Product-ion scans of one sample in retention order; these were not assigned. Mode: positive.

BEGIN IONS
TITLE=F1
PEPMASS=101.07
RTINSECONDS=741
56.0498 12
59.0606 100
60.0448 9
84.0445 21
101.0713 7
END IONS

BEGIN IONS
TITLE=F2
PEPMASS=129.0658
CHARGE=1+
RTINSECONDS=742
56.0498 11
83.0606 100
129.0653 19
END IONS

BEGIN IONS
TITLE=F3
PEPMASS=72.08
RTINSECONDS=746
55.0547 22
56.0497 1
57.0578 11
72.0810 100
END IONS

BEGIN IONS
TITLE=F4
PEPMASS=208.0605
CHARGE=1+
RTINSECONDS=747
53.0027 11
65.0387 13
93.0335 10
106.0649 4
121.0281 28
134.0596 20
162.0551 100
208.0616 56
END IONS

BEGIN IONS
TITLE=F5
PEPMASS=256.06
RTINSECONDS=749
135.1720 5
165.0647 24
167.1111 6
195.0404 6
208.0815 7
211.0684 8
245.1847 5
256.0572 100
END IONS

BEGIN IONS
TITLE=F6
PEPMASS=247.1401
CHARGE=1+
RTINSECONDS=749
56.0497 5
67.0544 4
70.0654 19
72.0555 8
74.0238 6
82.0653 46
84.0809 7
98.0711 4
111.0442 4
116.0817 5
124.0867 23
128.0712 4
128.9542 6
171.0774 5
178.1691 4
187.1184 13
229.1293 28
247.1399 100
END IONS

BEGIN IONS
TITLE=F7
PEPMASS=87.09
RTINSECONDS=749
53.0389 11
58.0655 6
70.0649 100
87.0918 21
END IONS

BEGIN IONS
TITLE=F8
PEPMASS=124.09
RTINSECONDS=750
80.0498 4
83.0607 25
124.0865 100
END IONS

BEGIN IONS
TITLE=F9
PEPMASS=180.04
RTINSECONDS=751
56.9652 58
65.0388 4
97.9910 6
110.0598 6
111.0442 4
116.0022 9
138.0555 100
END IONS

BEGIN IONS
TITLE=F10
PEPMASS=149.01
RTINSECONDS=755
59.0493 6
62.9293 48
73.0649 7
125.9975 100
END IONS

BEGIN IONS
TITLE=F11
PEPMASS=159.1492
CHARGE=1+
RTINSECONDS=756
55.0546 9
70.0655 22
72.0810 100
83.0492 17
86.0839 28
98.0957 26
99.1008 5
100.0754 15
115.1233 29
116.1065 30
142.1235 15
159.1496 42
END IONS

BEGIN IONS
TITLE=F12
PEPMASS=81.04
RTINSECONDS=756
53.9978 43
54.0342 100
END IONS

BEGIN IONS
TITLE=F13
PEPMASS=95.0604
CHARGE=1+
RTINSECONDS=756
53.9977 100
54.0342 50
68.0496 9
95.0600 93
END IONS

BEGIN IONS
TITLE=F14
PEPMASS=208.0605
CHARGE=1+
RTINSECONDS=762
53.0025 9
65.0388 9
74.0966 9
93.0336 7
106.0654 5
121.0282 26
121.9654 4
134.0598 17
162.0552 80
176.0675 4
176.1038 3
208.0616 100
END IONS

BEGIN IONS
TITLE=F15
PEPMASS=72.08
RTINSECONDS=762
55.0547 20
56.0498 2
57.0574 10
72.0810 100
END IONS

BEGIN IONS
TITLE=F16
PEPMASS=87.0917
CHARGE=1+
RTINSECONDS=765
53.0391 11
58.0653 6
70.0651 100
87.0919 17
END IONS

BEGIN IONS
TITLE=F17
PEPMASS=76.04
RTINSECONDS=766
58.0655 100
59.0731 50
76.0395 5
END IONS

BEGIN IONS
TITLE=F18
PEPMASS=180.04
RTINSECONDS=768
56.9652 100
97.9911 7
105.0335 8
116.0023 17
138.0556 23
END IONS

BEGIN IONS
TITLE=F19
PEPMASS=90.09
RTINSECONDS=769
55.0548 6
70.0655 10
72.0810 100
90.0912 49
END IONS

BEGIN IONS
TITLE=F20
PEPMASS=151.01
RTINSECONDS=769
53.0649 5
64.9274 48
89.0595 14
127.9956 100
137.9340 7
148.1160 7
151.0114 13
END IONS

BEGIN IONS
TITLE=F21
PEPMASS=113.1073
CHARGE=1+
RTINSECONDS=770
53.0389 6
58.0655 11
70.0654 100
72.0810 6
81.0571 8
95.0609 7
96.0808 67
113.1078 35
END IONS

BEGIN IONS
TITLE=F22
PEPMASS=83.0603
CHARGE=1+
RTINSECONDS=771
72.0555 5
72.0804 12
74.0964 100
76.0394 9
83.0599 12
END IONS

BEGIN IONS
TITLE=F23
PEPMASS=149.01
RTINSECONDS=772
62.9293 46
73.0649 7
121.9667 5
125.9976 100
149.0132 20
END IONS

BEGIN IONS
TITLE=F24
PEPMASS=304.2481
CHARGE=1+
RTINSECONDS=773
53.0024 6
55.0544 11
69.0700 79
111.1164 100
164.9297 8
199.1685 12
END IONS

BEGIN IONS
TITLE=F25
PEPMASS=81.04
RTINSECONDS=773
53.9976 32
54.0343 100
54.9753 4
END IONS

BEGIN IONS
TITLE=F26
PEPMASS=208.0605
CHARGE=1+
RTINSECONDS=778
53.0024 12
65.0388 17
93.0335 12
106.0653 6
121.0282 32
134.0596 20
162.0552 100
208.0617 50
END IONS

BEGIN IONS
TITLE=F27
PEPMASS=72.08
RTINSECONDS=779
55.0547 24
56.0498 2
57.0578 13
72.0810 100
END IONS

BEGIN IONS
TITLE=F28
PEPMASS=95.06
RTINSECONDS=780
53.9978 100
54.0344 61
68.0496 5
95.0601 63
END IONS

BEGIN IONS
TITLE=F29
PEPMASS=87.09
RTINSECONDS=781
53.0391 12
58.0657 6
70.0651 100
87.0920 15
END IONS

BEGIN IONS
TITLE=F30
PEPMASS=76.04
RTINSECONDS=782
58.0656 100
59.0732 57
END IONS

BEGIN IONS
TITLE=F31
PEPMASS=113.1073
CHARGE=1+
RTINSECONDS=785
53.0389 5
58.0656 13
70.0650 100
79.0544 6
81.0571 7
96.0809 65
113.1069 32
END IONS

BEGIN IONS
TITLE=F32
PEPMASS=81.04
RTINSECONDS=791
53.9977 44
54.0343 100
63.9394 5
END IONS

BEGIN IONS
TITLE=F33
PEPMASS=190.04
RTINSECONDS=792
53.9935 5
62.9294 57
62.9819 5
91.9551 6
121.9667 9
123.9819 32
149.0144 32
149.9969 52
165.0085 13
167.0247 100
177.0221 8
190.0388 14
END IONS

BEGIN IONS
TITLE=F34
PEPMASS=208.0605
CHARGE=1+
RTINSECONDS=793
53.0027 11
65.0388 14
93.0333 9
106.0654 6
121.0281 29
134.0596 18
162.0550 100
208.0615 52
END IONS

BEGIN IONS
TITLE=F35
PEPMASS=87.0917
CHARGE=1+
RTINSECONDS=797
53.0390 14
58.0652 7
70.0651 100
87.0920 15
END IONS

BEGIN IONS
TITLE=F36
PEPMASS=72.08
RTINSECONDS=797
55.0547 22
56.0498 2
57.0574 12
72.0810 100
END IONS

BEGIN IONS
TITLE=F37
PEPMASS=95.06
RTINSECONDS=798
53.9977 100
54.0343 49
68.0496 8
95.0600 80
END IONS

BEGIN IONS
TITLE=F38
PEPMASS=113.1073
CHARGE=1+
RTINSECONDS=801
56.0498 6
58.0656 12
70.0649 100
72.0810 7
81.0571 8
96.0808 67
113.1078 32
END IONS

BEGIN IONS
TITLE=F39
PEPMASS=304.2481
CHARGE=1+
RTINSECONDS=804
53.0028 4
55.0544 10
69.0700 73
111.1164 100
199.1683 12
END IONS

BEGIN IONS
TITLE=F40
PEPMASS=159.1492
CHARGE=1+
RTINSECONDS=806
55.0547 8
70.0650 28
72.0810 100
83.0492 19
86.0838 33
98.0967 34
100.0754 9
115.1234 28
116.1067 9
142.1235 6
159.1491 36
END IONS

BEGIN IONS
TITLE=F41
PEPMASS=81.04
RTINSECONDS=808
53.9977 23
54.0343 100
74.9655 5
END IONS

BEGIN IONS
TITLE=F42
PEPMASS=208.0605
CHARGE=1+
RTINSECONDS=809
53.0027 13
65.0387 14
93.0334 11
106.0651 4
121.0281 28
134.0596 20
162.0551 100
208.0616 48
END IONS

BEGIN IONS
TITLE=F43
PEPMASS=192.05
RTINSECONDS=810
56.0497 10
64.9273 10
82.0287 53
84.0443 100
85.0285 8
102.0547 11
110.0235 9
113.9144 5
125.9802 5
128.0341 21
130.0501 11
151.0113 7
151.9965 10
156.0296 8
169.0226 12
174.1118 7
END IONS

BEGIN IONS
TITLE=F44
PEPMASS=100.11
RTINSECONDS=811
55.0547 42
58.0655 7
72.0811 29
83.0858 14
100.1124 100
END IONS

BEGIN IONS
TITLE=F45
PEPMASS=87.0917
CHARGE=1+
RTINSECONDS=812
53.0389 12
58.0655 7
70.0649 100
87.0918 17
END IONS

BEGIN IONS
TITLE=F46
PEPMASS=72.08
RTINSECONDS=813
55.0547 24
56.0497 2
57.0578 14
72.0810 100
END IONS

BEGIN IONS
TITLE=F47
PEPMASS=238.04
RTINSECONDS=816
58.9951 7
64.9274 46
86.0059 7
86.9894 5
102.9851 25
114.0021 5
120.9952 7
138.0001 4
148.9901 22
187.8830 5
191.8803 100
202.0167 8
214.8940 51
221.0131 9
231.8784 4
238.0366 7
END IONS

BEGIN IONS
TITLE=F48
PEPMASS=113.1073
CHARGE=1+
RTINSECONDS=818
53.0389 6
56.0497 6
58.0654 12
70.0649 100
72.0804 6
79.0544 7
81.0571 7
95.0600 5
96.0808 66
113.1068 34
END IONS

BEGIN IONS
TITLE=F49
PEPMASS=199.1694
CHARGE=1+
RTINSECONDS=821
53.0026 12
55.0544 14
69.0700 100
111.1164 71
156.0648 4
171.0880 6
END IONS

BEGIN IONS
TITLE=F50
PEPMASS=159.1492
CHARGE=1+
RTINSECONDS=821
55.0546 15
58.0655 5
70.0649 22
72.0444 4
72.0811 100
73.9255 5
83.0491 9
86.0842 33
98.0960 41
100.0754 9
115.1233 26
116.1066 23
142.1235 9
159.1503 33
END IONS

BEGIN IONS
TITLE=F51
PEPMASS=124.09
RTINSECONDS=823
83.0607 31
105.0590 6
124.0865 100
END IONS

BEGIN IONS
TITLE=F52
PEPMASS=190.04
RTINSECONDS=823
62.9295 61
85.0762 8
121.0723 7
121.9667 8
123.9819 31
149.0143 14
149.9975 48
165.0085 11
167.0250 100
177.0199 12
190.0413 8
END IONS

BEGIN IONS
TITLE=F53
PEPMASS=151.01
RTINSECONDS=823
50.9965 5
64.9275 53
89.0595 13
127.9957 100
151.0114 7
END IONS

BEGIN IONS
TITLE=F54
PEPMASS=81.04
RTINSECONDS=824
53.9977 29
54.0343 100
END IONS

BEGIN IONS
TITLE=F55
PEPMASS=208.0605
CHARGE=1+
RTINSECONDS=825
53.0028 12
65.0388 13
93.0335 10
106.0653 4
121.0282 28
134.0596 20
162.0552 100
208.0616 54
END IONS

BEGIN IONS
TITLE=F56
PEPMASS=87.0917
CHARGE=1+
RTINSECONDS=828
53.0390 12
58.0655 6
70.0650 100
87.0920 15
END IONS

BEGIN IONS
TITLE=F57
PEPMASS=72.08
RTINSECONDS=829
55.0547 23
56.0498 2
57.0578 13
72.0810 100
END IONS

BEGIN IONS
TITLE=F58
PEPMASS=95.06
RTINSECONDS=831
53.9978 100
54.0343 53
68.0496 5
95.0600 57
END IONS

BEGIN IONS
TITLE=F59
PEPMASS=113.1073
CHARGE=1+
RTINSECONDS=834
53.0389 5
58.0655 13
70.0650 100
72.0804 6
79.0538 6
81.0571 8
95.0600 6
96.0809 62
113.1069 37
END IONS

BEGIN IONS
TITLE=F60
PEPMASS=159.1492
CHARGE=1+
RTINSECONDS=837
55.0543 6
70.0649 20
72.0805 100
81.0904 4
83.0492 20
86.0839 26
98.0960 26
100.0754 19
103.0198 4
115.1233 28
116.1078 19
142.1219 6
159.1500 27
END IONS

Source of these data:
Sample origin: Homo sapiens
Instrument: Q Exactive
Sample: material: urine; extract: chloroform/methanol/water (1:3:1); clinical group: resistant hypertension patients; smoking: NonSmoker; method: pHILIC, Q Exactive, positive mode MS/MS
Dataset: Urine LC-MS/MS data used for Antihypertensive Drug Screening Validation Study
